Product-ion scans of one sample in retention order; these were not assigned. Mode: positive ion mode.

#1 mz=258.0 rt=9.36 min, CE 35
83.9 (10%)
88.8 (7%)
129.1 (6%)
169.0 (5%)
187.1 (15%)
198.9 (89%)
212.1 (17%)
216.8 (100%)
219.3 (5%)
222.4 (6%)
230.3 (9%)
234.5 (12%)
235.1 (7%)
239.8 (39%)
241.2 (6%)
242.7 (7%)
249.2 (28%)

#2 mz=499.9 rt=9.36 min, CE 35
357.1 (7%)
369.7 (48%)
370.9 (42%)
384.9 (46%)
386.0 (61%)
387.0 (41%)
387.6 (8%)
388.2 (28%)
389.1 (14%)
403.0 (9%)
404.0 (8%)
406.0 (10%)
426.0 (14%)
426.9 (11%)
437.5 (6%)
443.6 (14%)
452.6 (12%)
453.4 (22%)
454.0 (14%)
455.9 (11%)
467.1 (19%)
471.5 (31%)
472.4 (29%)
473.3 (6%)
476.5 (100%)
477.5 (9%)
478.2 (8%)
481.5 (24%)
482.1 (28%)
485.4 (18%)
489.4 (21%)
490.5 (11%)
491.4 (31%)
492.0 (10%)
496.0 (11%)
497.9 (7%)

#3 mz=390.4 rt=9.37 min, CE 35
170.7 (6%)
199.3 (5%)
220.9 (8%)
249.8 (8%)
261.1 (7%)
262.2 (6%)
331.1 (9%)
344.2 (33%)
345.1 (13%)
349.6 (15%)
359.1 (12%)
361.1 (5%)
361.9 (12%)
363.0 (28%)
367.2 (100%)
367.9 (7%)
369.6 (8%)
370.3 (15%)
376.3 (13%)
381.9 (21%)

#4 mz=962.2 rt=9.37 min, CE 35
559.0 (6%)
718.7 (61%)
756.1 (11%)
789.1 (19%)
832.7 (38%)
848.6 (100%)
916.9 (26%)

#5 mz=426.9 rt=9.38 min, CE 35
199.1 (5%)
312.9 (100%)
330.5 (16%)
381.2 (41%)

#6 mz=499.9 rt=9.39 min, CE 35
211.2 (7%)
340.7 (5%)
369.1 (32%)
370.1 (39%)
371.0 (18%)
383.1 (5%)
385.0 (48%)
386.1 (100%)
387.0 (22%)
387.9 (22%)
389.1 (19%)
402.6 (16%)
403.9 (9%)
427.1 (13%)
443.1 (9%)
445.1 (13%)
452.7 (23%)
453.7 (44%)
456.0 (17%)
459.1 (8%)
459.8 (8%)
464.8 (4%)
468.8 (28%)
471.7 (37%)
472.7 (12%)
473.3 (11%)
476.1 (18%)
476.7 (67%)
481.3 (10%)
482.3 (9%)
490.6 (11%)
492.0 (13%)
495.0 (8%)

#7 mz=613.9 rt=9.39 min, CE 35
215.0 (32%)
328.2 (23%)
426.9 (18%)
428.1 (17%)
443.7 (17%)
449.6 (20%)
475.9 (13%)
483.6 (28%)
485.3 (11%)
497.3 (28%)
499.2 (17%)
500.0 (27%)
512.8 (6%)
541.0 (73%)
557.0 (12%)
559.1 (12%)
562.5 (10%)
564.4 (26%)
567.0 (99%)
567.9 (100%)
569.7 (14%)
574.2 (8%)
577.1 (27%)
578.9 (40%)
582.2 (19%)
583.0 (15%)
585.4 (90%)
586.1 (67%)
589.0 (8%)
590.3 (18%)
591.4 (59%)
595.4 (30%)
596.4 (28%)
597.0 (18%)
598.3 (29%)
602.9 (8%)

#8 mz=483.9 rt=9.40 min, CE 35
290.6 (6%)
302.1 (5%)
354.1 (71%)
354.9 (43%)
355.9 (4%)
368.9 (42%)
370.0 (100%)
371.0 (60%)
372.1 (8%)
372.8 (11%)
387.0 (16%)
387.9 (50%)
388.9 (30%)
427.7 (16%)
437.4 (14%)
438.1 (14%)
442.3 (11%)
455.7 (8%)
457.1 (8%)
460.5 (22%)
469.4 (8%)
470.8 (8%)
473.8 (4%)

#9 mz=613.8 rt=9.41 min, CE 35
214.9 (13%)
307.5 (10%)
427.0 (5%)
441.0 (5%)
475.0 (6%)
482.9 (5%)
497.0 (10%)
497.9 (5%)
499.2 (20%)
500.1 (18%)
501.1 (9%)
512.8 (5%)
517.2 (9%)
517.8 (8%)
540.8 (25%)
558.9 (5%)
567.0 (100%)
568.0 (27%)
572.9 (10%)
573.8 (5%)
582.1 (5%)
585.7 (30%)
590.3 (12%)
590.9 (15%)
592.0 (14%)
595.1 (8%)
596.2 (7%)
600.9 (7%)
605.0 (10%)
613.9 (6%)

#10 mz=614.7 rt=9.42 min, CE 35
214.7 (23%)
221.1 (11%)
354.9 (12%)
443.2 (11%)
463.2 (35%)
474.8 (14%)
483.9 (5%)
484.9 (41%)
498.6 (29%)
500.2 (100%)
501.2 (61%)
502.7 (33%)
518.0 (7%)
518.8 (16%)
531.1 (7%)
540.4 (10%)
541.2 (4%)
545.4 (17%)
556.8 (27%)
559.8 (39%)
567.9 (91%)
569.0 (67%)
572.7 (37%)
578.0 (21%)
581.8 (23%)
586.9 (54%)
591.8 (74%)
596.9 (39%)
601.0 (14%)
603.0 (23%)
604.5 (21%)

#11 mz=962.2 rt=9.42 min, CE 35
576.0 (11%)
589.0 (9%)
671.0 (11%)
689.0 (12%)
719.1 (27%)
792.0 (7%)
832.7 (26%)
848.5 (100%)
849.2 (23%)
936.5 (8%)

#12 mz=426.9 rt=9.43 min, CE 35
198.9 (4%)
313.0 (100%)
330.0 (4%)
330.7 (14%)
381.3 (25%)

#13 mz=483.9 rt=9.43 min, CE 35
215.0 (11%)
239.2 (9%)
255.2 (20%)
282.2 (13%)
354.1 (50%)
354.9 (31%)
369.0 (66%)
370.0 (100%)
370.9 (83%)
372.3 (30%)
373.0 (36%)
386.9 (44%)
387.9 (50%)
388.9 (23%)
405.0 (6%)
410.0 (24%)
411.0 (16%)
427.9 (5%)
428.9 (7%)
438.4 (13%)
440.4 (4%)
455.9 (37%)
456.8 (8%)
458.0 (11%)
460.9 (34%)
463.1 (8%)
467.2 (11%)
469.3 (6%)
470.6 (20%)

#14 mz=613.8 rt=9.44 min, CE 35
215.0 (81%)
215.7 (4%)
298.9 (7%)
307.4 (11%)
316.2 (10%)
459.1 (13%)
483.0 (63%)
483.8 (18%)
486.3 (23%)
493.1 (8%)
497.1 (13%)
499.4 (7%)
500.1 (27%)
513.1 (14%)
516.7 (7%)
519.2 (7%)
541.0 (43%)
544.4 (9%)
555.1 (17%)
557.3 (11%)
558.8 (14%)
566.9 (56%)
567.9 (100%)
577.8 (6%)
578.7 (4%)
581.6 (10%)
583.9 (6%)
585.1 (37%)
586.1 (44%)
590.5 (31%)
591.8 (16%)
595.3 (29%)
596.0 (11%)
598.6 (21%)
604.1 (20%)
605.2 (5%)

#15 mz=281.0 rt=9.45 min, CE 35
239.8 (17%)
240.8 (100%)
258.6 (5%)
272.7 (10%)

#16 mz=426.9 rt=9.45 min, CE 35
198.9 (6%)
313.0 (100%)
314.0 (5%)
330.5 (16%)
381.2 (38%)

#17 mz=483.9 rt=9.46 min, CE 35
353.2 (12%)
354.0 (45%)
355.0 (37%)
368.9 (53%)
369.9 (95%)
371.1 (100%)
372.0 (14%)
372.9 (14%)
375.4 (6%)
386.9 (28%)
387.8 (23%)
388.9 (13%)
427.0 (5%)
437.3 (4%)
438.2 (5%)
455.8 (6%)
461.3 (5%)

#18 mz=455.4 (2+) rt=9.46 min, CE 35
199.0 (5%)
255.9 (9%)
312.8 (9%)
325.2 (5%)
326.2 (6%)
338.9 (19%)
341.0 (51%)
342.9 (19%)
346.2 (7%)
356.1 (12%)
357.0 (9%)
358.9 (10%)
359.8 (5%)
367.4 (12%)
383.0 (8%)
395.5 (16%)
396.5 (6%)
398.3 (25%)
400.0 (31%)
405.8 (17%)
409.0 (100%)
410.0 (40%)
417.7 (8%)
426.9 (13%)
428.2 (12%)
431.7 (40%)
432.4 (12%)
433.8 (16%)
436.8 (27%)
439.3 (10%)
442.9 (7%)
445.5 (21%)
459.9 (7%)
467.4 (31%)
641.2 (8%)
759.1 (5%)

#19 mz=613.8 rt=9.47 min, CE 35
214.8 (24%)
361.7 (42%)
431.8 (33%)
481.7 (16%)
482.9 (27%)
484.1 (18%)
485.1 (19%)
498.9 (63%)
517.5 (21%)
518.9 (11%)
540.8 (22%)
558.9 (16%)
567.0 (100%)
568.0 (55%)
581.1 (6%)
584.9 (6%)
586.1 (6%)
590.7 (23%)

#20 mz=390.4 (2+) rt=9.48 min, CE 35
214.7 (11%)
226.9 (10%)
255.7 (6%)
260.0 (8%)
262.3 (9%)
285.2 (7%)
293.1 (8%)
315.8 (7%)
325.1 (10%)
331.0 (32%)
334.8 (6%)
343.3 (7%)
344.1 (35%)
345.0 (26%)
347.9 (8%)
348.8 (37%)
359.5 (14%)
361.1 (4%)
361.9 (5%)
363.1 (7%)
366.7 (31%)
367.7 (100%)
369.5 (9%)
370.4 (11%)
372.1 (15%)
372.9 (10%)
378.0 (14%)
406.2 (8%)
465.9 (7%)
469.5 (9%)
539.1 (5%)
567.0 (19%)

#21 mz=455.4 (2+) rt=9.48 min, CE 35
227.0 (6%)
318.4 (5%)
324.9 (32%)
338.9 (11%)
340.0 (9%)
341.0 (71%)
342.1 (24%)
359.0 (16%)
359.9 (11%)
367.3 (8%)
368.9 (6%)
381.9 (7%)
384.4 (9%)
395.4 (30%)
398.2 (23%)
409.2 (85%)
410.1 (8%)
411.2 (18%)
426.8 (14%)
427.5 (13%)
431.4 (11%)
432.5 (100%)
433.2 (9%)
435.0 (5%)
437.4 (6%)
438.1 (17%)
439.8 (15%)
443.6 (20%)
445.8 (17%)
446.6 (5%)
449.8 (6%)
450.5 (6%)
533.9 (6%)
542.2 (6%)
604.8 (5%)
654.9 (8%)

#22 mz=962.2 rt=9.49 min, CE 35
362.7 (7%)
446.2 (5%)
494.1 (8%)
589.2 (14%)
718.8 (26%)
831.7 (4%)
832.7 (25%)
847.9 (10%)
848.8 (100%)
900.9 (12%)
901.5 (5%)
912.3 (14%)
947.0 (6%)

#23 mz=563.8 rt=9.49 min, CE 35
264.1 (5%)
364.2 (5%)
428.9 (9%)
447.0 (42%)
448.1 (71%)
449.0 (100%)
450.2 (37%)
450.9 (6%)
467.2 (6%)
474.8 (14%)
485.3 (5%)
506.3 (17%)
516.7 (25%)
517.8 (43%)
535.2 (15%)
536.1 (6%)
540.2 (46%)
541.5 (34%)
543.7 (32%)
545.3 (16%)
548.4 (9%)
553.2 (14%)

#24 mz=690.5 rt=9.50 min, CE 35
446.2 (4%)
446.8 (8%)
459.0 (5%)
461.0 (7%)
462.0 (5%)
559.9 (5%)
560.9 (6%)
573.7 (44%)
574.8 (63%)
575.9 (77%)
576.9 (100%)
617.0 (6%)
644.8 (25%)
662.6 (6%)
667.2 (17%)
668.3 (5%)
675.3 (6%)
686.0 (9%)

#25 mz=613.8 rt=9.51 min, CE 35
215.0 (62%)
452.7 (32%)
484.1 (56%)
499.0 (37%)
500.1 (57%)
500.8 (43%)
517.0 (21%)
540.6 (39%)
541.7 (91%)
566.7 (90%)
567.3 (22%)
568.1 (39%)
574.7 (100%)
585.6 (93%)
590.7 (76%)
592.3 (55%)
595.2 (16%)
596.3 (7%)

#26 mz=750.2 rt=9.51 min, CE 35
357.0 (17%)
498.2 (25%)
588.8 (20%)
596.1 (7%)
621.2 (9%)
635.3 (10%)
636.0 (65%)
636.9 (100%)
638.2 (15%)
704.2 (67%)
705.5 (17%)
706.5 (32%)
719.9 (23%)
726.8 (35%)
727.9 (16%)

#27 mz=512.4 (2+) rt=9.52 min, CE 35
382.8 (22%)
397.1 (22%)
398.1 (12%)
399.2 (42%)
414.5 (9%)
416.9 (9%)
437.9 (13%)
439.1 (13%)
447.1 (7%)
456.7 (28%)
466.1 (98%)
466.8 (68%)
468.0 (6%)
471.1 (7%)
481.5 (44%)
484.2 (50%)
485.0 (33%)
488.8 (100%)
489.6 (55%)
491.5 (19%)
494.0 (95%)
494.6 (7%)
495.2 (41%)
496.3 (23%)
502.5 (24%)
506.2 (19%)
512.1 (32%)
517.7 (15%)
530.1 (14%)
545.9 (12%)
547.2 (14%)
556.8 (7%)
602.0 (10%)
608.2 (16%)
662.4 (12%)
915.1 (8%)

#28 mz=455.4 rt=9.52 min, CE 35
215.1 (10%)
325.0 (7%)
325.8 (12%)
330.7 (7%)
338.9 (36%)
340.0 (14%)
341.0 (100%)
342.0 (20%)
358.9 (39%)
367.3 (14%)
381.2 (7%)
382.8 (6%)
395.2 (24%)
398.2 (16%)
404.6 (8%)
409.2 (22%)
410.5 (24%)
425.3 (8%)
427.0 (16%)
428.2 (7%)
431.5 (6%)
432.4 (25%)
433.1 (17%)
436.0 (14%)
437.0 (8%)
438.2 (18%)
442.7 (5%)
443.9 (8%)
446.2 (19%)
448.0 (11%)

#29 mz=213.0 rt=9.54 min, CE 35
166.7 (100%)
171.8 (10%)
205.0 (4%)

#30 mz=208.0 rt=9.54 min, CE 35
109.7 (9%)
162.0 (9%)
166.9 (30%)
176.9 (29%)
177.7 (17%)
178.8 (12%)
185.5 (63%)
186.6 (14%)
187.6 (14%)
190.3 (18%)
194.6 (12%)
196.6 (62%)
198.9 (100%)
199.9 (10%)

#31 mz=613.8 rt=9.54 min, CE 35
215.1 (10%)
289.2 (5%)
307.4 (8%)
437.5 (11%)
482.3 (5%)
483.1 (32%)
483.9 (15%)
498.7 (38%)
500.1 (30%)
501.1 (5%)
501.9 (5%)
515.5 (11%)
517.1 (21%)
540.0 (12%)
541.0 (42%)
556.7 (26%)
558.5 (6%)
559.8 (11%)
566.9 (80%)
567.9 (100%)
583.8 (19%)
584.8 (31%)
585.9 (81%)
590.5 (12%)
591.1 (11%)
595.6 (25%)
604.4 (10%)
605.1 (4%)

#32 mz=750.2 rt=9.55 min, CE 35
426.3 (16%)
606.1 (30%)
621.0 (56%)
637.1 (62%)
670.1 (27%)
676.2 (14%)
677.0 (21%)
691.1 (28%)
704.1 (75%)
705.1 (12%)
717.9 (66%)
722.0 (74%)
723.2 (80%)
727.1 (100%)
732.6 (52%)
734.5 (23%)

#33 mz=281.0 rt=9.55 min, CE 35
109.3 (4%)
119.1 (10%)
135.9 (5%)
177.1 (11%)
180.1 (44%)
200.6 (29%)
209.1 (9%)
211.1 (9%)
217.1 (7%)
225.7 (25%)
236.3 (10%)
237.3 (16%)
239.6 (48%)
240.4 (19%)
241.0 (60%)
247.3 (6%)
249.9 (6%)
254.6 (25%)
257.2 (12%)
258.3 (15%)
259.3 (65%)
260.1 (6%)
263.6 (76%)
266.1 (12%)
267.9 (29%)
268.6 (18%)
272.7 (100%)
273.5 (75%)

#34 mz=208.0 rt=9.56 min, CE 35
85.8 (15%)
124.1 (9%)
164.0 (15%)
167.0 (18%)
172.4 (18%)
176.8 (16%)
178.0 (12%)
185.9 (100%)
186.9 (63%)
190.2 (31%)
194.2 (29%)
199.3 (78%)

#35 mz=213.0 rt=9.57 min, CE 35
99.0 (5%)
127.1 (24%)
128.9 (8%)
149.0 (7%)
153.0 (10%)
156.9 (5%)
165.1 (7%)
167.0 (87%)
169.0 (15%)
171.2 (18%)
172.0 (5%)
177.3 (6%)
183.0 (34%)
185.2 (16%)
187.1 (8%)
190.1 (24%)
192.5 (72%)
195.0 (100%)
197.5 (36%)
201.2 (50%)
204.5 (70%)

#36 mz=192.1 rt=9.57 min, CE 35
69.8 (39%)
132.9 (12%)
135.1 (20%)
147.6 (100%)
150.9 (61%)
155.9 (15%)
164.0 (12%)
174.2 (23%)
180.5 (31%)
182.9 (25%)
188.2 (7%)

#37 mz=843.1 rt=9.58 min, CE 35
227.3 (7%)
332.9 (15%)
443.0 (6%)
444.8 (11%)
459.3 (66%)
497.6 (39%)
563.4 (10%)
572.8 (7%)
576.0 (5%)
590.9 (12%)
592.6 (30%)
647.9 (9%)
688.0 (10%)
692.8 (26%)
704.0 (22%)
720.9 (12%)
728.8 (100%)
729.8 (25%)
732.0 (22%)
746.2 (16%)
770.0 (14%)
796.3 (8%)
814.6 (9%)

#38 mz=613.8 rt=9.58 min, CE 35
207.0 (4%)
214.9 (39%)
232.5 (6%)
443.1 (7%)
464.0 (12%)
479.2 (5%)
482.9 (30%)
483.9 (56%)
484.8 (7%)
498.1 (17%)
499.2 (51%)
500.1 (29%)
500.8 (7%)
516.9 (10%)
538.9 (6%)
540.0 (13%)
540.8 (23%)
556.4 (17%)
557.1 (16%)
567.0 (87%)
568.0 (100%)
570.6 (7%)
582.8 (9%)
585.0 (33%)
586.0 (64%)
587.1 (8%)
590.1 (33%)
591.0 (12%)
595.4 (16%)
596.4 (12%)
604.1 (4%)

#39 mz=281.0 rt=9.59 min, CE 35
239.8 (100%)
257.7 (4%)

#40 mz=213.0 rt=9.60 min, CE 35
166.7 (100%)
171.8 (9%)
195.1 (16%)
204.2 (16%)
205.1 (6%)

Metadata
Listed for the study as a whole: food metagenome, blank sample
Instrument: LTQ-FT (Thermo Fisher Scientific)
Run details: organism: food metagenome; food: Cheese (Parmesan)
Study: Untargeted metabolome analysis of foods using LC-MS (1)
